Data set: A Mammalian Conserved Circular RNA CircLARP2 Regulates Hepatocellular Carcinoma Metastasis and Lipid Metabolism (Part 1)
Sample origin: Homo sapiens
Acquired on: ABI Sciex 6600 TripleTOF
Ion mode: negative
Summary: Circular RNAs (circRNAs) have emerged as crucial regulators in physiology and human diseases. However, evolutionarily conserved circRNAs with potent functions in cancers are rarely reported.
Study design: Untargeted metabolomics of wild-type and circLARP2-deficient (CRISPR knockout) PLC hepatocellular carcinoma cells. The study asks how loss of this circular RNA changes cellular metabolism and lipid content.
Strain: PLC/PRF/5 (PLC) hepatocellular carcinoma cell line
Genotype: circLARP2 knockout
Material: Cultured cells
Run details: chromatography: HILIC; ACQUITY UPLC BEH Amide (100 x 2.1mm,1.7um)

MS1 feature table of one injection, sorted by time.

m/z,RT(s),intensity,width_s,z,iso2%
896.022,325,2.1e3,3,-,-
1082.987,325,2.0e3,10,1,-
1190.037,325,1.8e3,6,-,-
702.030,325,1.6e3,6,-,-
486.002,325,1.3e3,8,-,-
896.998,325,1.3e3,7,-,-
597.039,325,1.1e3,4,-,-
1172.979,326,5.9e3,8,-,-
140.580,326,5.4e3,6,-,-
402.999,326,4.7e3,10,-,-
222.332,326,3.2e3,5,-,-
373.010,326,3.1e3,6,-,-
217.004,326,2.7e3,11,-,-
444.977,326,2.1e3,4,-,-
510.024,326,1.8e3,6,1,-
772.104,326,1.5e3,4,-,-
569.001,326,1.4e3,13,-,-
348.063,326,1.4e3,8,-,-
1019.013,326,1.4e3,5,-,-
732.985,326,1.3e3,7,-,-
1183.001,326,1.2e3,3,-,-
663.031,326,1.2e3,6,-,-
347.017,326,1.1e3,6,-,-
1008.969,326,6.3e3,10,1,11
1090.980,326,5.9e3,11,1,-
99.007,326,4.6e3,5,-,-
918.978,326,4.4e3,5,-,-
590.958,326,1.9e3,3,-,-
154.995,326,1.7e3,9,-,-
253.029,326,1.6e3,6,-,-
673.039,326,1.5e3,10,-,-
526.079,326,1.2e3,6,-,-
184.058,326,1.2e3,8,-,-
860.996,327,2.7e3,8,-,-
1000.982,327,2.5e3,6,-,-
463.014,327,2.2e3,5,-,-
569.011,327,2.0e3,8,-,-
1059.045,327,1.6e3,6,-,-
832.992,327,1.6e3,4,-,-
318.999,327,1.4e3,9,-,-
